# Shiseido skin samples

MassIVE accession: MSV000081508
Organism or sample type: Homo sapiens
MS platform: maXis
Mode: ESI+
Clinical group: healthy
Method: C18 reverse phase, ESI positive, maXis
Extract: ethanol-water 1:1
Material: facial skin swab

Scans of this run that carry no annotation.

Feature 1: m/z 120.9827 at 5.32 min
84.961   100; 91.025   2; 102.972   59; 103.974   5;
120.980   15

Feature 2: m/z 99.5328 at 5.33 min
79.019   18; 81.076   2; 82.024   20; 88.025   100;
91.029   19; 97.031   47; 97.080   9; 97.099   4;
97.915   20

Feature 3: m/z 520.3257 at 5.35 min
89.058   7; 90.059   4; 101.094   4; 103.077   8;
117.094   8; 161.117   3; 203.149   4; 227.060   3;
241.135   3; 265.218   4; 269.952   4; 278.873   3;
280.040   3; 301.167   3; 305.149   6; 325.810   4;
337.155   4; 342.132   4; 373.224   3; 385.785   5;
403.974   3; 410.866   3; 421.248   4; 426.745   4;
435.983   3; 472.239   4; 498.495   5; 507.499   22;
507.989   11; 511.201   5; 516.509   5; 517.307   9;
517.835   6; 520.321   100

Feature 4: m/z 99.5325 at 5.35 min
79.018   10; 87.002   5; 88.024   100; 91.006   10;
97.003   9; 97.029   53

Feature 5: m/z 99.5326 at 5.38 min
79.021   31; 80.997   8; 82.022   12; 88.023   100;
90.912   2; 97.006   11; 97.029   12

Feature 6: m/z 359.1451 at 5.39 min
136.924   9; 154.932   13; 172.945   6; 185.900   3;
190.953   25; 192.956   3; 208.969   5; 210.967   3;
225.155   3; 226.117   2; 254.911   2; 261.176   2;
268.912   2; 270.905   3; 271.923   2; 304.177   3;
305.114   7; 306.111   2; 306.910   3; 307.189   2;
311.883   4; 313.206   2; 323.118   13; 341.131   100;
341.231   3; 341.262   3; 342.140   15; 343.164   3;
344.425   2; 344.862   2; 349.834   2; 349.886   3;
357.232   2; 359.140   92

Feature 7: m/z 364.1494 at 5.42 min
97.104   16; 158.964   11; 172.937   10; 175.126   14;
189.045   17; 189.067   16; 190.081   17; 190.954   44;
192.877   10; 198.945   12; 208.964   21; 221.067   11;
228.896   10; 230.931   12; 233.108   23; 239.914   15;
251.087   11; 255.115   24; 257.800   10; 258.204   10;
261.173   11; 277.125   14; 279.919   10; 301.101   15;
305.110   21; 307.124   17; 308.859   20; 319.175   11;
323.387   13; 341.133   100; 343.133   10; 344.882   39;
359.139   79; 359.368   9; 360.171   10

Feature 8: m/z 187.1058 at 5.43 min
113.987   45; 132.003   14; 134.949   21; 155.012   20;
165.170   11; 168.020   100; 173.048   18; 175.951   19;
178.093   15; 183.172   10; 183.232   4

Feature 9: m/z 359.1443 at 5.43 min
104.070   2; 127.075   2; 136.923   21; 154.932   5;
162.091   3; 172.917   3; 172.940   3; 190.952   29;
192.880   3; 194.908   4; 208.966   6; 241.039   3;
248.113   4; 253.906   3; 254.066   3; 254.908   3;
262.916   2; 268.263   3; 273.910   3; 278.856   2;
297.127   3; 305.114   5; 306.105   2; 307.040   3;
309.862   4; 323.118   5; 324.121   3; 339.319   4;
341.132   100; 341.205   3; 341.236   6; 341.285   3;
342.137   8; 343.125   8; 351.167   4; 359.140   91

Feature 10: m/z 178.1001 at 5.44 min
95.121   7; 113.986   46; 140.976   46; 146.970   20;
149.084   36; 150.007   84; 158.971   34; 159.971   40;
168.016   100

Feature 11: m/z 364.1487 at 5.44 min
99.005   17; 136.922   14; 154.932   20; 167.059   17;
190.173   14; 190.952   14; 196.969   13; 203.917   27;
208.914   16; 228.900   14; 233.110   21; 243.185   13;
251.074   19; 265.829   16; 271.959   13; 272.339   20;
272.836   20; 274.131   24; 277.096   18; 277.153   21;
283.106   15; 286.138   18; 308.866   13; 317.021   17;
320.872   16; 323.123   34; 326.918   17; 329.219   21;
330.876   14; 341.131   84; 344.900   18; 351.132   16;
358.098   15; 359.143   100; 362.172   19; 364.150   20

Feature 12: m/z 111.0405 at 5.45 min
88.021   32; 96.012   19; 97.029   100; 98.888   3;
99.012   12

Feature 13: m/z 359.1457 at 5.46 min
102.096   13; 136.920   8; 154.933   40; 163.097   12;
164.927   7; 172.943   31; 184.940   10; 190.956   23;
241.143   7; 253.909   10; 254.239   6; 255.174   6;
260.911   12; 261.096   6; 262.918   9; 266.882   8;
271.926   9; 284.882   8; 295.872   11; 297.166   7;
305.108   12; 308.909   16; 311.032   8; 323.109   7;
323.157   10; 323.236   6; 330.893   7; 337.910   6;
341.132   100; 341.188   10; 341.230   7; 342.126   6;
342.182   8; 344.880   6; 352.157   7; 359.143   96

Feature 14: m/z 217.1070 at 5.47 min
134.947   8; 162.940   7; 174.969   12; 176.979   9;
192.983   16; 194.986   5; 198.074   11; 198.972   6;
199.062   7; 200.105   3; 212.010   4; 217.106   100

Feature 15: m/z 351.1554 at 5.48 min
107.087   5; 159.021   7; 223.137   7; 233.017   4;
234.150   7; 234.192   5; 244.904   8; 247.048   5;
252.044   7; 256.917   8; 269.170   4; 272.890   4;
287.190   4; 302.890   8; 315.129   32; 316.133   12;
317.161   6; 322.879   8; 322.903   8; 329.183   7;
329.892   6; 331.902   6; 333.139   64; 333.268   14;
333.291   11; 334.147   7; 334.891   6; 335.144   11;
335.163   10; 339.875   8; 342.017   6; 343.184   8;
344.124   4; 349.186   25; 349.241   30; 351.153   100

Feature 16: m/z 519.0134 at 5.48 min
150.967   20; 161.119   19; 203.056   23; 225.101   25;
246.969   24; 249.105   21; 257.132   36; 261.098   23;
266.888   20; 275.129   22; 290.154   22; 293.185   21;
309.162   31; 327.108   21; 327.241   21; 342.909   27;
371.251   22; 380.145   30; 386.476   28; 402.486   33;
415.849   26; 431.945   24; 448.129   38; 469.087   22;
472.874   33; 474.804   29; 498.492   51; 502.883   23;
503.289   25; 503.342   24; 507.500   100; 508.005   54;
510.676   29; 516.238   20; 516.505   24; 519.009   39

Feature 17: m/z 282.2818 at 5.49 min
115.089   70; 134.089   20; 145.049   95; 154.088   25;
193.944   95; 211.958   85; 221.926   70; 238.884   41;
239.148   59; 242.903   100; 252.913   87; 253.070   23;
253.096   64; 254.915   13; 260.915   47; 264.274   59;
264.900   52; 269.990   52; 270.037   69; 270.938   38;
271.927   87; 272.927   54

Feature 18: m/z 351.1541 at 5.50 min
149.030   4; 183.024   3; 187.987   4; 223.927   5;
235.186   3; 236.916   3; 248.943   5; 251.159   3;
251.187   3; 265.176   3; 269.185   8; 275.860   4;
278.896   2; 287.188   10; 296.871   4; 298.867   3;
303.863   6; 304.884   3; 308.361   2; 308.903   5;
313.207   8; 315.130   10; 316.162   5; 317.215   3;
318.151   5; 333.137   38; 333.362   2; 334.146   5;
335.148   2; 338.209   5; 349.178   8; 351.153   100

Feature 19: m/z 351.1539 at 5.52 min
103.077   2; 183.032   2; 209.119   3; 223.132   2;
243.210   2; 247.086   2; 251.184   2; 252.166   3;
259.158   2; 269.176   8; 270.900   2; 280.274   2;
285.176   2; 287.189   17; 288.196   3; 299.149   2;
303.179   2; 305.197   2; 306.210   2; 309.173   3;
309.915   2; 314.844   2; 315.131   28; 318.877   3;
321.872   3; 326.216   2; 328.922   2; 332.381   3;
332.892   2; 333.139   31; 334.237   2; 342.139   2;
346.861   2; 348.992   3; 349.185   11; 351.152   100

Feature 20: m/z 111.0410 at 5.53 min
87.009   40; 88.023   100; 91.028   51; 100.035   44;
109.021   43

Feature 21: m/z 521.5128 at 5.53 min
101.098   16; 147.102   19; 156.984   16; 217.150   22;
247.000   16; 247.063   19; 262.921   18; 277.168   19;
278.134   26; 292.898   16; 330.125   18; 331.162   18;
349.902   26; 357.955   19; 371.184   20; 375.870   23;
387.201   30; 395.983   23; 404.494   21; 415.909   17;
448.815   16; 463.295   17; 469.156   17; 475.017   19;
479.225   26; 498.300   19; 498.496   24; 500.359   18;
504.176   17; 507.497   100; 508.502   20; 510.005   18;
516.509   20; 518.994   30; 519.318   17; 519.874   21

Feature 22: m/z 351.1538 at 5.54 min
85.066   3; 253.164   1; 255.872   1; 261.224   1;
269.177   4; 271.918   1; 287.192   6; 288.187   2;
289.220   1; 293.696   1; 305.200   2; 305.374   2;
315.130   14; 315.233   2; 316.131   3; 322.906   2;
328.914   1; 332.897   1; 333.140   17; 333.385   1;
333.895   2; 335.175   2; 335.266   1; 335.935   1;
339.006   2; 340.897   1; 349.183   8; 351.152   100

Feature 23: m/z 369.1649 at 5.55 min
133.086   5; 174.061   6; 176.895   7; 187.114   4;
194.087   6; 203.063   4; 223.135   4; 231.069   4;
233.073   4; 252.170   5; 262.857   4; 268.164   4;
269.171   7; 285.173   11; 287.187   7; 288.189   5;
294.277   24; 295.285   10; 314.883   4; 315.125   6;
315.154   4; 317.124   4; 333.138   31; 333.179   3;
334.154   4; 351.152   100; 351.330   4; 352.146   5;
352.787   5; 353.148   11; 358.213   8; 360.013   6;
367.252   11; 367.366   25; 367.422   7; 369.163   30

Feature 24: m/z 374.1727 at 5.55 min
95.086   10; 144.106   14; 176.882   15; 185.133   10;
211.114   8; 221.127   5; 234.222   8; 255.049   12;
255.229   7; 265.082   13; 270.188   12; 270.915   8;
279.130   7; 287.188   17; 288.189   10; 301.861   15;
305.152   6; 305.194   9; 312.243   12; 312.294   7;
312.326   7; 313.242   10; 314.237   7; 315.132   10;
317.139   8; 326.865   10; 333.148   16; 333.178   10;
334.141   6; 351.151   100; 352.151   13; 353.145   9;
355.155   8; 369.157   21; 372.165   8; 372.310   53

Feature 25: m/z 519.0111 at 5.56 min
117.091   40; 148.098   23; 161.118   43; 223.897   23;
229.920   49; 235.153   23; 247.079   30; 249.107   26;
253.167   25; 271.143   25; 313.996   22; 317.132   24;
329.972   27; 344.671   31; 395.479   29; 395.977   26;
416.234   27; 419.840   34; 434.853   25; 444.822   30;
446.819   22; 448.291   30; 456.772   22; 494.970   23;
498.022   24; 498.498   31; 502.558   35; 507.298   25;
507.495   100; 508.006   40; 510.007   24; 516.325   31;
516.505   43; 516.741   28; 517.103   27; 517.298   35

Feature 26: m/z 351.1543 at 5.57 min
85.100   2; 87.042   1; 133.017   2; 140.038   2;
141.090   1; 178.136   2; 207.106   1; 237.081   2;
251.169   4; 251.908   2; 268.334   1; 269.180   11;
270.187   2; 272.918   2; 283.354   1; 285.183   2;
287.188   11; 288.190   3; 290.254   2; 303.182   3;
305.196   5; 305.238   1; 305.865   2; 308.919   2;
310.009   1; 315.128   8; 317.158   2; 321.187   2;
333.140   21; 333.212   2; 334.143   3; 335.175   2;
340.180   2; 344.121   2; 349.190   7; 351.152   100

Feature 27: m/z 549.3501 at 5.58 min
103.075   21; 104.082   18; 133.086   18; 147.101   32;
177.184   15; 213.078   14; 235.155   19; 267.852   17;
274.890   16; 276.130   16; 280.166   15; 281.901   29;
286.083   16; 290.892   17; 310.926   18; 342.039   15;
349.193   19; 358.869   14; 369.157   17; 390.352   17;
409.312   14; 413.831   21; 438.715   17; 452.802   18;
460.286   14; 465.122   16; 502.280   19; 511.788   17;
512.616   27; 527.006   19; 533.539   21; 546.336   20;
546.833   20; 547.349   100

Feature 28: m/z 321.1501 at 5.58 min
83.088   11; 129.052   9; 163.942   3; 175.933   14;
181.111   15; 196.910   8; 198.089   10; 207.130   3;
214.917   1; 222.888   14; 229.137   16; 232.934   10;
233.941   18; 234.907   11; 251.039   7; 254.868   9;
260.914   21; 275.943   12; 277.108   12; 279.159   13;
285.909   8; 292.823   6; 295.113   18; 296.915   10;
299.130   3; 300.245   3; 321.146   100

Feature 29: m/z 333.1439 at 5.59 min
83.084   55; 227.124   23; 233.091   38; 242.113   57;
247.880   47; 259.892   55; 262.929   56; 269.194   37;
288.189   27; 290.896   100; 292.824   26; 295.074   31;
302.007   39; 306.905   27; 308.372   56; 312.912   27;
313.952   40; 314.215   34; 314.923   54; 315.126   55;
318.019   15; 323.887   38; 326.915   51; 328.849   35;
328.923   54; 331.198   68; 331.263   30

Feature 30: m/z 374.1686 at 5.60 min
107.050   6; 127.078   9; 159.083   4; 176.029   8;
177.112   6; 184.172   6; 195.042   11; 203.024   4;
215.064   7; 222.979   7; 246.073   5; 269.180   11;
271.120   6; 278.297   5; 285.172   8; 288.815   9;
297.905   10; 301.105   7; 305.195   4; 310.909   4;
316.132   5; 333.137   20; 337.884   7; 349.118   5;
351.151   100; 352.155   21; 352.379   4; 355.135   7;
365.192   10; 369.126   8; 369.157   22; 370.169   5;
371.237   4; 372.220   17; 372.309   7; 374.166   16

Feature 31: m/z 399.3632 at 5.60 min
170.931   4; 199.103   3; 213.059   3; 284.895   3;
294.278   2; 296.295   100; 296.866   2; 297.297   21;
298.297   5; 302.859   4; 303.906   4; 311.911   5;
342.094   3; 349.048   3; 351.149   3; 351.858   4;
353.370   3; 373.224   2; 378.393   3; 379.341   3;
380.881   2; 383.109   2; 386.281   4; 392.381   2;
395.859   3; 396.730   6; 397.154   3; 397.358   5;
399.359   19

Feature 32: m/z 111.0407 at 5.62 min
75.012   7; 78.001   60; 88.023   100; 96.994   9;
99.863   8; 100.010   34; 100.034   29

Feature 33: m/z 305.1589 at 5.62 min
99.082   5; 139.112   12; 199.063   2; 212.234   11;
220.900   13; 247.132   6; 255.284   10; 257.064   8;
285.292   6; 290.165   8; 294.934   5; 296.139   11;
297.899   9; 303.188   5; 305.159   100

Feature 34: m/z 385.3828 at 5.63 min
122.110   8; 240.896   10; 249.106   14; 266.952   12;
268.257   17; 272.099   8; 273.836   15; 294.278   17;
295.008   8; 295.278   13; 297.824   9; 306.896   10;
308.881   9; 311.855   11; 312.287   100; 313.290   54;
313.831   14; 324.153   10; 327.246   11; 331.150   9;
332.852   8; 333.135   8; 337.890   17; 338.208   9;
341.859   15; 344.067   15; 345.005   8; 351.145   22;
351.376   17; 364.946   10; 366.882   9; 368.884   27;
376.096   10; 378.196   12; 383.274   8; 385.382   95

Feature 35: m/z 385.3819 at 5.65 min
205.163   7; 225.084   8; 227.129   7; 227.771   5;
240.988   6; 243.050   6; 245.145   8; 251.094   6;
260.131   5; 262.232   5; 262.843   4; 265.043   9;
268.270   5; 286.144   10; 296.842   6; 297.330   8;
312.286   51; 312.369   5; 313.288   8; 330.873   9;
332.856   8; 333.162   7; 339.904   7; 340.173   6;
341.234   5; 348.835   6; 349.937   8; 351.148   20;
361.170   7; 368.879   6; 369.171   8; 370.885   4;
373.684   11; 383.248   4; 383.283   5; 385.377   100

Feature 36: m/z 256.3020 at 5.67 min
76.075   3; 109.099   3; 119.088   3; 133.087   3;
169.030   2; 183.177   3; 199.984   2; 211.162   3;
218.912   2; 224.925   3; 227.198   2; 228.114   2;
228.214   1; 236.939   2; 239.130   2; 239.154   3;
240.246   2; 252.944   1; 256.300   100

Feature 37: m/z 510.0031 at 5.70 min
105.070   15; 164.106   23; 206.926   20; 281.141   18;
287.992   32; 306.874   15; 327.006   19; 329.190   15;
333.139   16; 347.933   21; 370.799   16; 378.266   15;
385.221   19; 387.883   15; 395.482   36; 432.752   26;
448.824   13; 451.742   19; 452.415   23; 471.785   18;
474.930   18; 476.826   24; 485.431   17; 490.098   20;
492.150   22; 498.493   21; 498.600   17; 498.995   16;
503.466   20; 504.229   13; 506.817   27; 507.326   28;
507.508   100; 507.819   13; 508.001   34; 508.496   18

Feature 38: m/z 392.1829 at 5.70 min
183.062   30; 188.061   31; 232.061   25; 237.073   28;
247.086   22; 263.913   28; 275.852   32; 277.217   36;
280.154   41; 305.184   43; 333.144   33; 333.172   57;
333.268   23; 347.190   20; 351.147   100; 352.152   56;
353.171   28; 354.368   21; 355.011   28; 355.909   23;
363.697   28; 369.165   79; 369.887   27; 371.991   61;
372.859   30; 374.253   30; 374.990   26; 376.377   25;
377.868   23; 382.870   21; 387.190   41; 387.312   25;
388.174   23; 389.895   28; 390.266   22; 392.181   35

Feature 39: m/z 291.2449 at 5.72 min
95.085   52; 121.100   77; 184.899   79; 231.274   52;
232.929   46; 238.905   49; 249.184   30; 250.910   70;
254.869   44; 260.915   100; 271.928   70; 271.951   59;
274.940   53; 275.186   50; 289.124   54; 291.243   65

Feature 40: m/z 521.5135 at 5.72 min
104.109   22; 133.109   20; 165.094   17; 171.121   20;
231.899   14; 264.107   21; 265.883   20; 266.936   16;
282.901   16; 310.911   22; 318.066   13; 329.860   19;
332.689   18; 343.782   25; 370.983   24; 397.880   33;
418.320   15; 419.912   21; 425.818   20; 448.325   18;
453.476   31; 454.442   21; 477.821   13; 485.085   22;
488.108   30; 488.823   22; 498.450   14; 498.498   68;
499.327   15; 501.516   15; 507.201   24; 507.501   100;
507.603   15; 509.485   16; 516.514   21; 519.324   41
